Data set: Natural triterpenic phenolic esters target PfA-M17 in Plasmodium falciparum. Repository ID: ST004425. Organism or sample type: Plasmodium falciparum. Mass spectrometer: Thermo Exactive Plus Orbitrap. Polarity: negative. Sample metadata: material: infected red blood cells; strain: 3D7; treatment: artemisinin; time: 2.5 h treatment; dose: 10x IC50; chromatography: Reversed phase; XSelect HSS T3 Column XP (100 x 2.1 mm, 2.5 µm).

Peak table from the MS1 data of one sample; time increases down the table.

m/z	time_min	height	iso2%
226.074	2.54	6.9e5	-
283.162	2.55	3.1e6	1
213.093	2.55	5.7e5	-
261.180	2.55	5.2e5	-
87.044	2.56	3.9e6	-
116.928	2.58	1.3e6	-
87.045	2.60	3.8e6	-
87.044	2.66	3.9e6	-
87.045	2.69	3.7e6	-
87.044	2.71	3.9e6	-
283.162	2.76	2.8e6	1
261.180	2.76	7.9e5	-
87.045	2.77	3.8e6	-
116.928	2.77	1.2e6	-
226.074	2.77	8.0e5	3
181.069	2.80	1.5e6	-
333.141	2.81	8.0e5	-
311.160	2.81	4.4e5	5
174.956	2.84	5.8e5	-
383.120	2.84	5.3e5	-
262.068	2.85	1.6e6	1
361.139	2.85	3.9e5	7
276.053	2.85	3.8e5	5
174.956	2.89	6.0e5	-
116.928	2.90	1.1e6	-
208.911	2.90	4.0e5	-
87.044	2.95	3.7e6	-
87.045	2.99	3.7e6	-
217.033	3.00	1.6e6	1
116.928	3.00	1.3e6	-
293.050	3.00	3.7e5	-
299.036	3.01	3.9e5	-
87.044	3.04	4.0e6	-
130.087	3.06	1.4e6	-
87.044	3.09	3.8e6	-
130.087	3.09	1.1e6	-
96.969	3.10	3.8e5	-
135.030	3.11	3.6e6	-
87.044	3.14	4.1e6	-
96.969	3.14	3.7e5	-
116.928	3.15	1.3e6	-
155.001	3.17	8.0e5	-
299.004	3.21	3.8e5	-
189.051	3.22	5.9e5	-
87.044	3.24	4.0e6	-
116.928	3.24	1.3e6	-
87.044	3.26	4.1e6	-
134.046	3.28	3.8e5	-
217.002	3.32	2.1e6	-
335.088	3.32	6.9e5	4
201.024	3.32	5.9e5	-
232.974	3.33	4.1e5	-
87.044	3.35	4.1e6	-
249.977	3.35	4.0e5	-
87.044	3.37	4.2e6	-
146.045	3.40	8.8e5	-
87.045	3.43	3.9e6	-
168.027	3.45	5.5e5	-
87.044	3.46	3.9e6	-
373.207	3.47	4.4e5	-
128.035	3.48	2.0e6	-
250.029	3.48	5.2e5	-
141.016	3.50	4.0e6	-
102.055	3.50	4.1e5	-
228.048	3.51	2.3e6	2
168.027	3.51	1.0e6	-
146.041	3.51	7.4e5	-
244.012	3.51	4.0e5	-
128.035	3.52	3.6e6	-
87.044	3.55	3.5e6	-
116.928	3.56	1.2e6	-
337.061	3.56	7.3e5	-
87.044	3.57	3.4e6	-
116.928	3.58	1.3e6	-
331.044	3.58	3.7e5	-
146.057	3.59	4.7e5	-
484.113	3.59	4.0e5	-
146.093	3.59	3.9e5	-
87.044	3.60	3.5e6	-
146.042	3.60	2.5e6	-
146.040	3.60	5.9e5	-
146.032	3.60	4.9e5	-
245.970	3.62	4.6e5	-
293.097	3.63	3.5e6	2
102.055	3.64	1.3e6	-
129.038	3.64	4.8e5	-
244.021	3.64	4.3e5	-
146.058	3.65	4.1e5	-
148.049	3.66	1.6e6	-
146.033	3.66	4.6e5	-
146.032	3.67	5.4e5	-
146.057	3.67	4.6e5	-
168.027	3.68	7.2e5	-
145.997	3.68	4.8e5	-
102.055	3.69	1.0e6	-
174.956	3.71	4.8e5	-
168.027	3.72	8.1e5	-
87.044	3.74	3.0e6	-
148.049	3.74	1.2e6	-
128.035	3.75	4.2e6	-
87.044	3.76	3.1e6	-
160.935	3.76	4.4e5	-
168.027	3.78	9.2e5	-
160.934	3.79	4.4e5	-
87.044	3.85	3.6e6	-
116.928	3.85	9.0e5	-
250.029	3.85	4.5e5	-
155.001	3.89	8.2e5	-
87.044	3.91	3.9e6	-
116.928	3.91	8.3e5	-
128.035	3.91	6.5e5	-
132.029	3.92	9.7e5	-
217.002	3.94	2.0e6	-
223.019	3.94	6.5e5	2
87.044	3.95	3.8e6	-
137.040	3.95	4.8e5	-
155.001	3.96	7.8e5	-
87.044	3.97	3.6e6	-
229.082	3.97	5.8e5	-
116.928	3.98	8.4e5	-
88.040	4.00	3.7e5	-
133.033	4.01	9.2e5	-
116.928	4.02	8.7e5	-
115.003	4.03	4.5e5	-
87.044	4.05	3.5e6	-
87.045	4.07	3.2e6	-
132.027	4.09	6.0e5	-
214.032	4.10	1.6e6	-
141.016	4.12	3.0e6	-
119.016	4.12	4.8e5	-
146.045	4.13	1.1e6	-
219.042	4.13	5.5e5	-
292.059	4.14	1.3e6	2
115.003	4.14	1.0e6	2
155.001	4.14	4.6e5	-
287.048	4.16	1.9e6	2
87.045	4.17	3.2e6	-
133.033	4.17	2.0e6	-
88.040	4.17	1.5e6	-
119.016	4.17	4.9e5	-
115.003	4.18	1.0e6	-
214.032	4.22	1.6e6	-
87.044	4.26	3.3e6	-
87.044	4.28	3.4e6	-
116.928	4.28	7.4e5	-
132.027	4.28	3.9e5	-
141.016	4.29	3.5e6	-
87.044	4.31	3.6e6	-
146.045	4.31	8.1e5	-
87.044	4.35	3.4e6	-
137.040	4.36	1.1e6	-
116.928	4.38	6.9e5	-
87.044	4.40	3.7e6	-
155.001	4.41	7.6e5	-
246.072	4.44	5.8e5	-
249.977	4.47	4.1e5	-
96.969	4.47	3.8e5	-
87.044	4.50	3.9e6	-
87.044	4.52	3.9e6	-
116.928	4.52	7.4e5	-
132.030	4.54	1.3e6	-
116.928	4.54	6.9e5	-
96.969	4.55	4.3e5	-
87.045	4.57	3.6e6	-
155.001	4.58	8.8e5	-
232.974	4.58	4.8e5	-
87.044	4.62	4.1e6	-
116.928	4.62	7.3e5	-
155.001	4.65	8.5e5	-
116.928	4.66	7.2e5	-
96.969	4.66	4.7e5	-
87.044	4.68	3.7e6	-
249.977	4.69	4.4e5	-
87.044	4.70	3.6e6	-
116.928	4.74	7.0e5	-
155.001	4.79	8.4e5	-
96.969	4.79	4.4e5	-
116.928	4.82	7.0e5	-
87.045	4.84	3.8e6	-
87.044	4.87	4.0e6	-
116.928	4.87	7.0e5	-
96.969	4.89	4.5e5	-
87.044	4.90	3.9e6	-
87.044	4.91	3.6e6	-
87.044	4.98	3.9e6	-
201.024	5.04	7.6e5	-
299.004	5.04	4.5e5	-
217.002	5.05	2.9e6	-
418.830	5.05	4.7e5	-
232.974	5.06	9.6e5	-
116.928	5.08	6.6e5	-
258.037	5.25	4.5e5	-
241.011	5.28	2.9e6	-
272.087	5.28	6.2e5	-
290.098	5.29	5.2e5	-
158.118	5.33	4.3e5	-
158.118	5.40	4.4e5	-
223.019	5.45	8.6e5	2
270.170	5.46	3.9e5	-
158.118	5.50	4.3e5	-
179.055	5.55	1.5e6	1
116.928	5.60	6.4e5	-
447.060	5.62	1.6e6	9
135.029	5.63	5.4e5	-
196.053	5.64	1.7e6	1
277.052	5.64	9.9e5	2
155.001	5.66	5.8e5	-
135.029	5.67	8.2e5	-
267.071	5.75	3.9e5	-
116.928	5.77	6.1e5	-
247.092	5.78	1.0e6	1
116.928	5.92	5.7e5	-
232.974	5.95	2.4e6	-
249.977	5.97	7.3e5	-
164.071	6.00	6.1e5	-
164.071	6.04	3.5e6	-
87.044	6.06	3.2e6	-
116.928	6.06	5.7e5	-
247.092	6.08	5.5e5	-
141.016	6.10	3.9e6	-
165.074	6.14	2.0e6	-
246.073	6.14	1.4e6	1
165.074	6.17	1.9e6	-
87.045	6.23	3.2e6	-
247.092	6.24	9.5e5	-
155.001	6.26	8.3e5	-
87.044	6.27	3.5e6	-
155.001	6.29	7.7e5	-
116.928	6.33	4.4e5	-
267.072	6.34	6.2e5	-
87.044	6.35	3.5e6	-
87.044	6.35	3.4e6	-
116.928	6.46	4.1e5	-
87.044	6.51	3.6e6	-
155.001	6.51	7.1e5	-
87.044	6.56	3.5e6	-
217.002	6.57	1.9e6	-
547.118	6.57	3.9e5	3
87.045	6.60	3.6e6	-
87.044	6.61	3.7e6	-
87.044	6.64	3.7e6	-
304.113	6.67	3.7e5	-
158.118	6.76	9.1e5	-
87.044	6.79	3.8e6	-
87.044	6.83	3.8e6	-
206.084	6.85	1.7e6	5
87.044	6.89	4.0e6	-
87.045	6.92	3.8e6	-
467.032	6.94	6.9e5	2
119.034	6.94	3.8e5	-
116.928	6.95	3.8e5	-
87.045	6.98	3.8e6	-
158.118	6.99	1.1e6	-
274.201	6.99	6.3e5	-
247.092	7.00	1.5e6	-
96.969	7.01	2.6e6	-
235.071	7.01	5.1e5	-
383.112	7.02	1.2e6	4
285.253	7.02	4.0e5	-
87.045	7.03	3.9e6	-
140.976	7.03	9.5e5	-
141.016	7.05	4.1e6	-
304.113	7.05	6.5e5	-
160.934	7.05	5.3e5	-
202.144	7.06	6.9e5	-
116.928	7.06	6.1e5	-
98.973	7.06	4.5e5	-
178.972	7.07	3.1e6	2
174.946	7.07	1.0e6	-
220.941	7.07	8.2e5	-
196.949	7.07	6.3e5	-
119.034	7.07	5.1e5	-
216.927	7.08	2.2e6	-
314.904	7.08	1.5e6	-
196.893	7.08	8.3e5	-
139.979	7.08	7.3e5	-
198.917	7.08	4.3e5	-
412.880	7.09	1.4e6	-
510.856	7.10	7.7e5	-
156.990	7.11	1.9e6	-
292.913	7.11	8.4e5	-
496.860	7.11	6.6e5	-
608.833	7.11	4.7e5	-
398.884	7.14	4.7e5	-
178.939	7.15	1.4e6	-
122.965	7.18	1.4e6	-
292.913	7.19	2.4e6	-
139.979	7.19	1.6e6	-
121.969	7.19	4.7e5	-
176.931	7.19	1.7e6	-
292.910	7.19	9.4e5	-
292.935	7.19	4.7e5	-
292.781	7.19	4.4e5	-
194.964	7.20	1.9e6	-
158.924	7.21	2.1e6	-
116.928	7.22	1.0e6	-
194.558	7.22	9.6e5	-
195.332	7.22	4.7e5	-
588.855	7.22	4.4e5	-
195.949	7.23	2.2e6	-
537.736	7.23	7.3e5	-
195.242	7.23	3.7e5	-
293.059	7.26	6.5e5	-
390.908	7.26	5.5e5	-
684.827	7.27	2.3e6	-
782.803	7.27	6.9e5	-
292.930	7.28	2.9e6	-
292.932	7.28	9.4e5	-
390.885	7.28	5.9e5	-
292.886	7.28	5.9e5	-
292.914	7.29	3.5e6	-
176.931	7.29	3.4e6	-
194.950	7.30	3.8e6	-
176.938	7.30	2.9e6	-
194.952	7.30	2.3e6	-
176.940	7.30	1.0e6	-
390.911	7.31	5.4e5	-
132.945	7.32	9.0e5	-
300.907	7.33	4.5e5	-
261.027	7.34	5.2e5	-
141.016	7.35	1.1e6	-
216.927	7.35	7.2e5	-
89.024	7.36	1.2e6	-
204.123	7.37	4.3e5	-
289.212	7.38	3.4e6	-
280.238	7.38	1.4e6	-
344.242	7.38	6.4e5	-
345.274	7.38	5.8e5	-
144.967	7.38	5.0e5	-
273.217	7.38	5.0e5	-
218.102	7.38	4.4e5	-
219.086	7.38	4.4e5	-
332.242	7.38	4.1e5	-
310.201	7.38	3.9e5	-
221.102	7.38	3.7e5	-
327.167	7.38	1.0e6	-
142.971	7.38	9.6e5	-
226.144	7.38	6.1e5	-
177.039	7.38	6.0e5	-
222.937	7.38	5.4e5	-
172.133	7.38	5.0e5	-
220.941	7.39	2.0e6	-
122.965	7.39	1.6e6	-
510.856	7.39	9.1e5	-
198.916	7.39	6.8e5	-
193.034	7.39	5.5e5	-
121.969	7.39	5.1e5	-
348.192	7.39	4.8e5	-
219.945	7.39	4.8e5	-
314.904	7.40	2.5e6	-
89.024	7.40	2.3e6	-
174.946	7.40	1.8e6	-
454.974	7.40	1.8e6	6
412.880	7.40	1.7e6	-
158.118	7.40	5.6e5	-
608.833	7.40	4.6e5	-
202.144	7.40	4.6e5	-
272.932	7.40	4.0e5	-
174.956	7.41	1.1e6	-
155.001	7.41	1.1e6	-
237.090	7.41	9.7e5	-
187.000	7.41	9.6e5	-
119.034	7.41	9.2e5	-
201.016	7.41	8.6e5	-
103.039	7.42	1.6e6	-
128.035	7.42	3.9e5	-
154.927	7.43	2.3e6	-
134.943	7.43	2.3e6	-
265.167	7.43	1.3e6	30
211.073	7.43	9.2e5	32
321.230	7.43	8.8e5	32
284.154	7.43	8.0e5	64
156.924	7.43	7.8e5	-
197.057	7.43	4.9e5	29
274.103	7.43	4.2e5	-
249.172	7.44	1.1e6	33
177.039	7.44	8.3e5	-
134.894	7.44	8.0e5	-
250.156	7.44	7.5e5	30
116.972	7.44	6.2e5	-
195.042	7.44	5.8e5	-
122.975	7.44	5.3e5	-
216.091	7.45	2.1e6	74
89.024	7.45	1.3e6	-
304.113	7.45	9.2e5	-
134.894	7.46	1.7e6	-
136.891	7.46	4.9e5	-
214.112	7.46	4.3e5	-
197.807	7.47	3.7e6	48
204.090	7.47	1.0e6	-
92.927	7.47	6.9e5	-
195.810	7.48	3.0e6	1
134.943	7.48	1.9e6	-
201.801	7.48	3.9e5	-
94.924	7.49	5.4e5	-
87.044	7.51	4.0e6	-
289.031	7.52	5.8e5	-
87.044	7.53	3.8e6	-
229.010	7.55	8.0e5	2
87.044	7.58	3.9e6	-
